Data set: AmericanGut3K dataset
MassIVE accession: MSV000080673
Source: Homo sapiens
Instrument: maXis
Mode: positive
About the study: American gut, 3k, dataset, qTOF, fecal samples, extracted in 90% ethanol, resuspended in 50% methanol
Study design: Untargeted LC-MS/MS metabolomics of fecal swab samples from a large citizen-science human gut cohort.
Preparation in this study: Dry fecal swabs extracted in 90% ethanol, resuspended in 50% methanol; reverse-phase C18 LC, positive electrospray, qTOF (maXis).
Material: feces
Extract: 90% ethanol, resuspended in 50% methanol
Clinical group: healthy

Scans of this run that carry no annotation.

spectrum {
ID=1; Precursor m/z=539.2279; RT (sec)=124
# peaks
[124.0888,9]
[149.1098,10]
[187.0760,10]
[333.1380,9]
[346.1140,9]
[369.2006,11]
[372.1384,10]
[376.1223,10]
[384.7363,16]
[384.9832,9]
[424.1745,11]
[448.1432,10]
[521.2197,10]
[539.2328,100]
}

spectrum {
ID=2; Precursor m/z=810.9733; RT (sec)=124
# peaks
[138.0551,50]
[168.0733,12]
[170.0823,51]
[171.0882,18]
[188.0923,100]
[204.0850,12]
[218.0656,22]
[221.1031,18]
[381.0233,14]
[403.1293,16]
[405.1550,17]
[421.1452,30]
[608.2293,39]
[784.8368,17]
}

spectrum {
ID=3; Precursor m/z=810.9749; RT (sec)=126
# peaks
[126.0553,11]
[128.0715,29]
[138.0538,43]
[143.0689,9]
[168.0646,31]
[170.0793,45]
[182.0433,9]
[188.0931,100]
[206.1051,11]
[218.0693,17]
[236.0762,10]
[403.1376,28]
[421.1461,15]
[608.2271,31]
}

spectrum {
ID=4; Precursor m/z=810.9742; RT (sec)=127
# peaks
[126.0572,17]
[128.0712,16]
[138.0546,61]
[168.0650,34]
[170.0825,39]
[182.0484,18]
[188.0915,100]
[204.0868,17]
[206.1079,18]
[218.0670,28]
[403.1361,26]
[405.1529,16]
[608.2334,40]
[609.2336,16]
}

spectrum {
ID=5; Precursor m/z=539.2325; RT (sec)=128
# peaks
[239.0031,3]
[260.0964,4]
[298.1051,4]
[306.1128,3]
[350.1243,3]
[351.1284,3]
[351.1778,4]
[357.6671,3]
[380.0968,5]
[383.1149,3]
[386.1165,3]
[479.2258,5]
[521.2130,4]
[539.2309,100]
}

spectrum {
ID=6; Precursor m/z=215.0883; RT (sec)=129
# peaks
[84.0429,9]
[98.9782,7]
[101.0590,6]
[103.0532,7]
[139.0521,14]
[143.0929,13]
[156.0749,8]
[159.1044,9]
[162.0260,10]
[170.1192,9]
[181.0314,9]
[191.0514,12]
[196.1401,6]
[215.0880,100]
}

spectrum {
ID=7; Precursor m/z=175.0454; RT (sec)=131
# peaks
[98.0122,2]
[100.0286,2]
[114.9742,2]
[124.0283,2]
[126.0427,8]
[132.0426,2]
[133.0332,6]
[135.0515,3]
[142.0357,2]
[146.0412,24]
[155.0472,43]
[175.0444,100]
}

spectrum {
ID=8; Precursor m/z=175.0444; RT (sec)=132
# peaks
[98.0103,1]
[107.0193,2]
[113.0358,1]
[114.9700,2]
[115.0069,2]
[120.0269,2]
[126.0455,4]
[133.0328,9]
[135.0490,2]
[142.0389,4]
[146.0422,19]
[151.0275,1]
[155.0472,30]
[175.0440,100]
}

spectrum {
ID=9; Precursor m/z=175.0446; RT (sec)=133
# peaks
[107.0181,1]
[120.0259,1]
[126.0440,5]
[133.0343,7]
[142.0387,4]
[146.0422,17]
[151.0308,1]
[155.0469,29]
[175.0443,100]
}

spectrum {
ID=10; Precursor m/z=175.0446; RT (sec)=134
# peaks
[107.0175,1]
[113.0355,2]
[114.9705,1]
[120.0244,2]
[126.0432,6]
[127.0164,1]
[132.9827,1]
[133.0341,11]
[135.0476,1]
[142.0394,4]
[146.0414,20]
[151.0273,1]
[155.0466,25]
[175.0447,100]
}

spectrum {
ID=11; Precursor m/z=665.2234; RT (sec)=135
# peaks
[109.9822,5]
[191.0573,5]
[275.1089,5]
[275.1959,4]
[297.0941,12]
[333.1168,39]
[334.1203,9]
[335.1209,4]
[355.0983,100]
[356.1039,12]
[622.8735,5]
}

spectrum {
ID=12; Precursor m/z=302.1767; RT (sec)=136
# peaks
[86.0917,15]
[130.0921,16]
[133.0869,17]
[163.1505,10]
[177.1155,9]
[195.0184,10]
[205.1194,9]
[241.0386,13]
[243.0958,14]
[245.1373,11]
[283.1667,16]
[284.9783,9]
[298.1053,13]
[302.1772,100]
}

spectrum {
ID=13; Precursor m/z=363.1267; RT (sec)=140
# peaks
[84.0822,17]
[178.1275,7]
[183.0194,6]
[207.1087,7]
[217.1346,7]
[258.1712,7]
[275.1088,23]
[291.0745,6]
[329.2144,8]
[333.3478,8]
[338.9999,10]
[351.0814,6]
[361.1458,31]
[363.1239,100]
}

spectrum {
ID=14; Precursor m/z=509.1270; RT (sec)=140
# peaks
[133.0907,5]
[158.1179,5]
[195.0601,5]
[239.0849,7]
[281.0818,5]
[317.1509,8]
[411.0668,5]
[429.1732,100]
[430.1781,26]
[437.1247,5]
[492.2386,5]
[506.7103,5]
[507.2245,8]
[509.1266,31]
}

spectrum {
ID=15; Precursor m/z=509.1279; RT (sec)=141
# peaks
[158.1012,6]
[166.0916,6]
[175.1225,5]
[206.9660,6]
[239.0776,5]
[239.1004,5]
[368.2089,5]
[377.0859,5]
[380.7104,6]
[418.6623,7]
[429.1711,100]
[430.1721,25]
[457.2195,6]
[507.2226,5]
}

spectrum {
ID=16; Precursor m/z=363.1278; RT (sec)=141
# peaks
[136.0643,21]
[137.0268,22]
[155.0321,22]
[179.9324,22]
[185.0987,21]
[200.0763,39]
[239.0844,24]
[259.1090,57]
[275.1090,48]
[305.1573,34]
[308.9813,25]
[326.1597,21]
[354.1737,22]
[363.1227,100]
}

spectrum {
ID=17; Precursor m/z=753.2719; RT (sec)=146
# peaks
[143.0712,9]
[152.1221,8]
[155.0717,8]
[179.0871,10]
[203.0681,8]
[220.0472,7]
[238.0831,8]
[327.2120,8]
[359.2327,8]
[377.1397,18]
[378.1354,10]
[399.1271,100]
[400.1360,18]
[481.1418,9]
}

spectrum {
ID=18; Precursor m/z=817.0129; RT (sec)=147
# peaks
[163.0151,5]
[221.0184,11]
[238.9837,4]
[415.0916,4]
[415.9967,5]
[416.9958,8]
[417.9961,14]
[419.0040,100]
[420.0097,10]
[421.0012,84]
[422.0026,13]
[422.9988,17]
[616.0000,5]
[616.9989,6]
}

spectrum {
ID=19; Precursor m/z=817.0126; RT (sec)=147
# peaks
[221.0184,7]
[238.9869,8]
[416.9937,15]
[417.9909,12]
[419.0038,100]
[420.0048,11]
[421.0006,78]
[422.0067,10]
[422.9987,24]
}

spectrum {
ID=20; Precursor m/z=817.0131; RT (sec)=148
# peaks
[221.0215,7]
[238.9839,10]
[416.9933,19]
[417.4993,4]
[417.9930,8]
[419.0041,100]
[420.0077,14]
[421.0027,76]
[421.9973,8]
[422.9985,14]
}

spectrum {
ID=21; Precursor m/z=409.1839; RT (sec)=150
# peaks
[349.1854,12]
[407.1890,100]
[409.1892,14]
}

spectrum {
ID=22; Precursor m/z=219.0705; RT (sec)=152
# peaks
[126.0443,5]
[139.0519,11]
[146.0417,8]
[148.0557,5]
[155.0478,10]
[159.0491,6]
[161.0650,15]
[168.0546,28]
[177.0600,2]
[181.0625,8]
[190.0683,31]
[196.0698,2]
[207.0563,2]
[219.0706,100]
}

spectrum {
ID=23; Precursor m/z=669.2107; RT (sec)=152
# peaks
[103.0391,15]
[147.0648,6]
[156.0114,48]
[191.0921,5]
[235.1172,4]
[271.0320,100]
[272.0339,13]
[273.0290,9]
[353.1812,12]
[399.1867,61]
[400.1894,10]
}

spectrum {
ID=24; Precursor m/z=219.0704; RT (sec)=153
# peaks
[126.0448,8]
[133.0314,4]
[139.0520,11]
[146.0420,17]
[148.0569,6]
[155.0472,15]
[159.0497,7]
[161.0652,19]
[163.0274,3]
[168.0553,31]
[177.0448,3]
[181.0633,10]
[190.0681,42]
[219.0708,100]
}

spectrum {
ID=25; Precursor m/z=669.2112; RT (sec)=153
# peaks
[103.0389,17]
[147.0648,6]
[156.0115,46]
[157.0147,4]
[191.0913,6]
[235.1185,8]
[271.0315,100]
[272.0339,13]
[273.0292,13]
[353.1820,12]
[399.1866,61]
[400.1898,11]
}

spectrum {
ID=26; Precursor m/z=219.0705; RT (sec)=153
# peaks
[117.0388,3]
[126.0440,5]
[139.0524,15]
[146.0422,14]
[148.0562,4]
[152.0601,3]
[155.0470,10]
[159.0491,5]
[161.0650,13]
[168.0546,35]
[177.0611,3]
[181.0638,8]
[190.0680,36]
[219.0705,100]
}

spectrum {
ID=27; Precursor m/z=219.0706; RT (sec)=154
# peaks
[126.0434,5]
[133.0312,2]
[139.0526,10]
[146.0422,16]
[148.0582,7]
[155.0476,10]
[159.0482,2]
[161.0648,18]
[168.0551,23]
[177.0601,4]
[181.0625,6]
[189.0465,3]
[190.0674,30]
[219.0704,100]
}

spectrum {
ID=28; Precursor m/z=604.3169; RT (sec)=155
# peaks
[203.9719,8]
[274.1048,9]
[322.1461,8]
[323.1532,8]
[360.1633,8]
[375.2463,8]
[479.6563,8]
[525.2903,12]
[539.2566,10]
[584.2582,8]
[601.3088,8]
[602.2532,11]
[602.2928,9]
[604.3160,100]
}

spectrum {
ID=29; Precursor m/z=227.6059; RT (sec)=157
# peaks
[113.9099,22]
[126.0464,37]
[139.0529,24]
[145.0274,17]
[161.0619,42]
[163.0239,46]
[164.1109,19]
[174.0702,32]
[183.0799,98]
[205.0886,100]
[206.0912,20]
[207.0540,45]
[207.0785,19]
[226.0594,17]
}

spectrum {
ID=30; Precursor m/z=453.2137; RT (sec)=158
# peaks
[393.2096,13]
[451.2149,100]
[453.2171,6]
}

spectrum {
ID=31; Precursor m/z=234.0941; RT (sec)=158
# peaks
[139.0502,17]
[145.0183,8]
[148.0568,7]
[159.0474,10]
[161.0636,35]
[163.0279,14]
[174.0718,11]
[178.0477,6]
[183.0796,23]
[190.0665,4]
[205.0836,22]
[207.0576,7]
[209.8329,6]
[234.0959,100]
}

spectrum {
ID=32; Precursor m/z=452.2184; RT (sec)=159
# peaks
[393.2103,52]
[394.2146,12]
[452.2193,100]
}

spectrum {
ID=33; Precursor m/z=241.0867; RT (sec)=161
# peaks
[139.0520,5]
[146.0407,8]
[155.0471,4]
[159.0493,4]
[161.0651,12]
[168.0545,15]
[177.0569,3]
[181.0627,8]
[183.0791,4]
[190.0680,13]
[203.0759,12]
[212.0803,17]
[218.0814,5]
[241.0840,100]
}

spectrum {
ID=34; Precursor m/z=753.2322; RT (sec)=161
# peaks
[423.1521,12]
[481.1591,100]
[482.1605,16]
}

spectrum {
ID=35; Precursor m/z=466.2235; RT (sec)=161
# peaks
[349.1837,23]
[407.1890,100]
[408.1924,18]
}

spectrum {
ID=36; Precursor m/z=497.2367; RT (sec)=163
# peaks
[407.1942,5]
[437.2331,15]
[495.2409,100]
[497.2395,21]
}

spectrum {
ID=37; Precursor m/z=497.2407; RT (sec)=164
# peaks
[437.2360,13]
[495.2410,100]
[497.2464,5]
}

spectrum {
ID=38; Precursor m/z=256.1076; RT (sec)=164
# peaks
[139.0525,9]
[148.0572,10]
[161.0656,28]
[168.0565,10]
[174.0728,9]
[177.0574,7]
[183.0770,9]
[189.0454,7]
[196.0872,8]
[203.0733,9]
[205.0932,12]
[207.0525,8]
[227.1040,13]
[256.1070,100]
}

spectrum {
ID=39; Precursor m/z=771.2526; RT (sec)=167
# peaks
[103.0392,24]
[133.0878,5]
[147.0657,11]
[156.0115,13]
[163.0981,5]
[191.0916,9]
[235.1163,9]
[285.0203,28]
[287.0189,9]
[441.2343,10]
[442.2373,4]
[487.2386,100]
[488.2401,19]
}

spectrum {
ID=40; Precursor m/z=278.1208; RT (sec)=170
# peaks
[146.0406,7]
[155.0468,5]
[159.0491,11]
[161.0654,11]
[168.0546,10]
[174.0726,5]
[181.0622,11]
[203.0734,5]
[205.0924,12]
[207.0580,8]
[227.1053,20]
[233.0687,5]
[249.1165,7]
[278.1204,100]
}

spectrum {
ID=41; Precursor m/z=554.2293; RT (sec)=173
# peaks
[437.2362,34]
[438.2397,6]
[495.2415,100]
[496.2447,22]
[497.2471,5]
}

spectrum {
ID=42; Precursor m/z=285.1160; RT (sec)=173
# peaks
[103.0386,33]
[146.0409,84]
[155.0468,38]
[159.0501,47]
[161.0650,42]
[168.0553,100]
[181.0636,86]
[203.0750,83]
[225.0895,76]
[234.0951,57]
[247.1035,50]
[251.0823,30]
[256.1055,40]
[262.1087,42]
}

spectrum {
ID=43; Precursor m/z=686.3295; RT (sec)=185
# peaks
[569.3144,17]
[570.3195,5]
[627.3207,64]
[628.3242,18]
[629.3251,4]
[686.3295,100]
}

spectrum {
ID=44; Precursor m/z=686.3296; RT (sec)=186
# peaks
[569.3144,18]
[570.3177,5]
[627.3204,61]
[628.3237,19]
[629.3246,4]
[686.3297,100]
}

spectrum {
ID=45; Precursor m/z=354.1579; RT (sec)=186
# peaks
[103.0385,4]
[133.0874,1]
[146.0422,1]
[157.0460,1]
[162.0511,1]
[163.0300,1]
[170.0539,1]
[204.0760,1]
[205.0756,1]
[225.0878,1]
[351.6517,1]
[352.1518,6]
[352.6536,3]
[354.1586,100]
}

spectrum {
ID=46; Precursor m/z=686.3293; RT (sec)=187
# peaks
[569.3153,18]
[570.3182,5]
[627.3205,65]
[628.3232,19]
[629.3254,5]
[686.3291,100]
}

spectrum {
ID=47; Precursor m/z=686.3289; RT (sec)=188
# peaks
[569.3152,17]
[570.3198,5]
[627.3204,55]
[628.3235,18]
[629.3241,4]
[686.3287,100]
}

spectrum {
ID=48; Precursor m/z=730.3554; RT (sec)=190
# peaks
[613.3411,14]
[614.3456,5]
[671.3467,54]
[672.3502,17]
[673.3521,4]
[730.3555,100]
}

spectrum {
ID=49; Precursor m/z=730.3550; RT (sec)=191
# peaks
[613.3413,13]
[614.3461,5]
[671.3473,56]
[672.3498,18]
[673.3495,5]
[730.3555,100]
}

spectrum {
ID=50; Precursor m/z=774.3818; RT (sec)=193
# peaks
[103.0393,2]
[657.3668,11]
[658.3696,4]
[715.3722,48]
[716.3750,16]
[717.3766,4]
[770.4268,7]
[771.4323,2]
[774.3821,100]
}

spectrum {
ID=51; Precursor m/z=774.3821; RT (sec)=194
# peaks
[103.0391,3]
[657.3685,14]
[658.3726,3]
[715.3726,50]
[716.3768,18]
[717.3809,4]
[770.4315,8]
[771.4309,3]
[774.3813,100]
}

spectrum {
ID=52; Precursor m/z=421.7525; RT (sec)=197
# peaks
[89.0597,5]
[103.0393,6]
[133.0857,5]
[420.1983,100]
}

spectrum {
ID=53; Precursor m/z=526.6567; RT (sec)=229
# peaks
[80.0550,19]
[87.0450,17]
[89.0587,86]
[102.0679,20]
[124.0801,28]
[133.0858,100]
[155.0998,28]
[166.0923,27]
[177.1126,50]
[188.1049,15]
[199.1250,21]
[210.1203,17]
[221.1387,40]
[265.1649,23]
}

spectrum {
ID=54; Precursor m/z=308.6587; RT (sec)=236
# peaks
[102.0672,52]
[114.9632,25]
[131.9755,66]
[136.9181,44]
[152.9921,29]
[172.9424,30]
[199.0326,36]
[213.9678,100]
[229.9392,60]
[239.1109,35]
[241.0925,25]
[275.1964,28]
[297.0829,35]
[297.1472,54]
}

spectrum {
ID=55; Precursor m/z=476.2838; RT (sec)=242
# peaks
[103.0375,8]
[173.0778,5]
[243.1524,5]
[362.2791,7]
[378.3130,76]
[379.3228,22]
[380.3352,16]
[381.3397,5]
[382.3430,11]
[396.3251,21]
[397.3304,11]
[398.3380,10]
[399.3524,7]
[476.2856,100]
}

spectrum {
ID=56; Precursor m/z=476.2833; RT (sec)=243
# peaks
[87.0279,5]
[97.0991,5]
[108.0815,5]
[112.0752,5]
[130.1079,5]
[289.1470,5]
[317.1937,5]
[378.3170,100]
[379.3159,28]
[396.3280,24]
[397.3291,9]
[398.3405,9]
[473.7622,5]
[476.2832,60]
}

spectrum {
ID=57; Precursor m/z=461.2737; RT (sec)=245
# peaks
[79.0532,30]
[144.0780,46]
[251.0458,33]
[266.0020,31]
[284.1415,35]
[311.0280,36]
[373.1628,30]
[389.2527,100]
[390.2416,38]
[399.1103,75]
[400.1242,30]
[417.1249,46]
[423.7802,33]
[435.1292,33]
}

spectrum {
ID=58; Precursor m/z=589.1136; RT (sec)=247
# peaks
[89.0596,72]
[124.0790,13]
[133.0868,100]
[144.0794,15]
[146.0910,13]
[155.0987,14]
[166.0877,20]
[177.1110,32]
[199.1269,39]
[210.1177,12]
[212.1340,12]
[221.1376,25]
[343.1555,12]
[586.3721,12]
}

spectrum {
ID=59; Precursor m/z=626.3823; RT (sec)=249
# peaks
[89.0601,10]
[102.0686,5]
[133.0880,16]
[146.0930,6]
[177.1091,7]
[199.1330,5]
[221.1396,6]
[247.9316,4]
[285.9568,7]
[351.9544,8]
[541.0074,8]
[623.0325,100]
[624.0347,23]
}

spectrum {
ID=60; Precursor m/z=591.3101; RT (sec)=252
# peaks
[177.1113,17]
[180.1017,15]
[299.1390,44]
[333.1818,26]
[344.1744,26]
[346.1901,18]
[347.1983,17]
[392.2007,16]
[406.2142,18]
[464.2155,46]
[465.2211,25]
[466.2292,100]
[467.2401,28]
[589.3035,46]
}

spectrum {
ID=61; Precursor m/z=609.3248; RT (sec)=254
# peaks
[133.0847,19]
[148.0741,68]
[150.0917,23]
[166.0851,100]
[168.1010,26]
[199.1265,27]
[233.1587,20]
[273.1638,30]
[291.1731,63]
[293.1861,48]
[299.1397,19]
[589.3026,19]
[607.3043,17]
[609.3336,56]
}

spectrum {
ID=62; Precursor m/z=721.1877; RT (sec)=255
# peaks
[80.0547,19]
[81.0321,18]
[87.0420,23]
[89.0606,100]
[102.0660,23]
[117.0905,22]
[133.0855,73]
[146.0898,24]
[155.0948,25]
[166.0876,20]
[168.1097,21]
[177.1132,41]
[221.1405,29]
[243.1550,33]
}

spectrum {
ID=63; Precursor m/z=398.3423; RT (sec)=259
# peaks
[396.3274,25]
[398.3424,100]
}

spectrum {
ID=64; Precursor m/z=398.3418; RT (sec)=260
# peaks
[396.3268,21]
[398.3422,100]
}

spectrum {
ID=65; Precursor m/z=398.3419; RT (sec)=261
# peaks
[396.3267,15]
[398.3421,100]
}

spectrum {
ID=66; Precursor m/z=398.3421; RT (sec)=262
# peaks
[396.3268,15]
[398.3424,100]
}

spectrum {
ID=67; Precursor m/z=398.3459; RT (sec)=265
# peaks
[396.3263,23]
[398.3419,100]
}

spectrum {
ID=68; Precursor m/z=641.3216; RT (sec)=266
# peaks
[80.0550,51]
[89.0594,97]
[102.0690,33]
[124.0782,34]
[133.0854,91]
[146.0945,57]
[155.0973,30]
[166.0911,38]
[177.1111,59]
[199.1241,28]
[221.1385,51]
[301.1534,27]
[429.1671,32]
[516.2347,100]
}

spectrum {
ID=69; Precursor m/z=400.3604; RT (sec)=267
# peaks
[398.3419,100]
}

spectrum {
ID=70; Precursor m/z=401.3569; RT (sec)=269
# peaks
[398.3491,7]
[399.3450,100]
[401.3597,18]
}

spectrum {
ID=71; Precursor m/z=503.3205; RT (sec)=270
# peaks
[117.0801,12]
[133.0840,13]
[138.1351,10]
[145.1004,15]
[177.1107,13]
[186.0896,10]
[188.1065,12]
[261.0421,9]
[336.0502,11]
[435.2181,9]
[439.2678,12]
[499.0000,10]
[501.2849,10]
[503.3194,100]
}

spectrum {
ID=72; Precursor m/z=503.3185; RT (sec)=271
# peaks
[102.0606,10]
[107.0832,11]
[115.0757,9]
[161.1171,10]
[241.0825,9]
[283.1726,9]
[331.2221,10]
[352.7195,11]
[401.2134,9]
[417.5049,12]
[455.3344,11]
[488.2471,13]
[501.3079,10]
[503.3198,100]
}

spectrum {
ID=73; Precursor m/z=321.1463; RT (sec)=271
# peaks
[125.0981,7]
[133.0785,7]
[178.0777,7]
[220.2103,6]
[260.0973,6]
[273.0109,6]
[273.1486,6]
[283.1765,6]
[289.1256,7]
[299.1682,5]
[301.1584,5]
[303.1490,7]
[308.9183,12]
[321.1461,100]
}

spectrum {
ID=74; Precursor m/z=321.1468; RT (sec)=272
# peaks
[83.0022,5]
[95.0837,7]
[112.0748,7]
[131.0290,5]
[171.1392,5]
[190.0518,5]
[192.1149,5]
[199.1644,6]
[253.0961,7]
[266.9470,5]
[282.9786,6]
[302.1428,5]
[304.2549,7]
[321.1464,100]
}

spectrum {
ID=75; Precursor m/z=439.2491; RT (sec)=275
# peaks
[89.0043,10]
[157.0979,8]
[173.1304,12]
[187.1507,9]
[191.1447,9]
[211.0977,11]
[227.1452,12]
[229.1586,14]
[313.2122,18]
[359.2401,9]
[397.6534,9]
[437.1935,9]
[437.2408,12]
[439.2475,100]
}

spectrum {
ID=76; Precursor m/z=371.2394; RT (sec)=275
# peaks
[109.0993,7]
[145.0637,7]
[148.0341,7]
[167.9656,10]
[171.0931,9]
[185.1232,9]
[228.9846,10]
[315.0619,8]
[326.1357,8]
[327.2954,8]
[334.0626,8]
[348.7384,8]
[355.9463,7]
[371.2363,100]
}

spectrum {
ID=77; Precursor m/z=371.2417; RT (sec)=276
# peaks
[81.0715,6]
[121.1025,8]
[242.9718,5]
[256.1028,5]
[298.2108,5]
[321.1409,5]
[332.1305,5]
[347.9226,5]
[358.0066,7]
[358.9388,6]
[362.6853,5]
[369.1924,7]
[369.3577,5]
[371.2388,100]
}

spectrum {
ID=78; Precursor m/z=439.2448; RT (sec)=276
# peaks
[133.0890,14]
[141.0405,10]
[175.0932,8]
[191.0680,27]
[193.0822,8]
[229.1631,17]
[274.1397,9]
[308.6998,10]
[371.2339,11]
[407.6903,9]
[424.8997,10]
[425.2188,8]
[425.6539,9]
[439.2499,100]
}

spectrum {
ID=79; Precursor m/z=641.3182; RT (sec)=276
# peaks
[89.0606,9]
[301.1544,49]
[303.1357,15]
[338.1963,9]
[429.1711,33]
[430.1722,9]
[431.1880,10]
[516.2286,74]
[517.1971,11]
[517.2391,30]
[624.3185,9]
[638.0489,9]
[639.2906,13]
[641.3187,100]
}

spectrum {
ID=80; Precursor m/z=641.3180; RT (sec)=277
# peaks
[133.0858,13]
[301.1536,66]
[303.1334,24]
[329.1554,31]
[343.1636,10]
[429.1618,42]
[430.1652,12]
[431.1661,13]
[431.1938,11]
[432.1906,11]
[516.2364,100]
[517.2401,34]
[639.3081,23]
[641.3187,77]
}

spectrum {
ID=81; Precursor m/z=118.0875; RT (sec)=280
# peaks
[94.9427,10]
[118.0863,100]
}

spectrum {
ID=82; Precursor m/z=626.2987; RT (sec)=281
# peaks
[245.9411,8]
[247.9312,6]
[269.9390,5]
[343.1665,8]
[344.1738,10]
[345.1747,9]
[470.2570,5]
[477.9913,6]
[530.1639,5]
[541.0110,7]
[593.3317,12]
[594.3401,9]
[623.0317,100]
[624.0341,33]
}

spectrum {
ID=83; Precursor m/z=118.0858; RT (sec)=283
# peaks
[85.9439,8]
[115.0491,5]
[118.0879,100]
}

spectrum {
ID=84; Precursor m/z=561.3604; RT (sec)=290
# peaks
[102.0693,11]
[124.0811,13]
[133.0903,11]
[175.1032,13]
[184.1450,14]
[207.9357,14]
[289.1272,12]
[441.2002,14]
[513.0933,13]
[515.0806,11]
[545.0547,19]
[545.1258,16]
[552.9569,12]
[561.3644,100]
}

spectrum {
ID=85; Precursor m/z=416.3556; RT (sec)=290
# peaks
[131.0868,6]
[155.1076,7]
[161.1352,20]
[243.1479,9]
[273.2149,7]
[281.2320,6]
[331.8366,9]
[346.0459,6]
[374.1874,8]
[397.3185,6]
[409.1551,11]
[414.2715,6]
[414.3348,43]
[416.3533,100]
}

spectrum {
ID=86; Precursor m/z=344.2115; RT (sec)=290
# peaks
[82.9460,11]
[121.0627,11]
[157.1016,12]
[161.0729,12]
[162.0578,11]
[172.0390,14]
[224.1177,11]
[240.2288,12]
[285.1975,17]
[300.1367,14]
[315.8900,14]
[326.1725,16]
[328.3343,14]
[344.2135,100]
}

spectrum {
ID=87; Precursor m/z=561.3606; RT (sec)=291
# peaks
[175.0611,8]
[175.0936,9]
[188.1066,9]
[222.9382,9]
[266.1267,8]
[291.2191,9]
[357.2354,8]
[523.1945,9]
[533.2968,8]
[541.0176,8]
[541.3805,24]
[543.3435,10]
[558.4254,11]
[561.3635,100]
}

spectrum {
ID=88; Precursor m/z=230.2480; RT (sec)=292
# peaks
[149.0889,7]
[169.1526,10]
[230.2496,100]
}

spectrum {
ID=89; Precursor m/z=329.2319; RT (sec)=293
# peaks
[120.0810,51]
[123.1135,51]
[174.9921,100]
[210.8962,53]
[211.0771,72]
[211.1426,92]
[251.0018,47]
[260.0831,66]
[289.1376,45]
[296.9962,85]
[298.1360,43]
[311.2209,53]
[312.2166,43]
[312.9958,43]
}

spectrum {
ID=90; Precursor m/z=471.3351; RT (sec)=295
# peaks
[171.1381,100]
[172.1416,12]
[173.1406,4]
[303.2238,6]
[403.1467,7]
[417.5136,4]
[453.3046,15]
[471.3332,14]
}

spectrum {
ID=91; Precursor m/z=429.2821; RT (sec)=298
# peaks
[79.0543,5]
[81.0709,4]
[165.0761,5]
[171.1372,5]
[177.1681,6]
[217.9939,6]
[297.1374,5]
[368.2628,7]
[387.2255,6]
[402.3431,7]
[409.1660,5]
[410.3137,5]
[427.2100,4]
[429.2819,100]
}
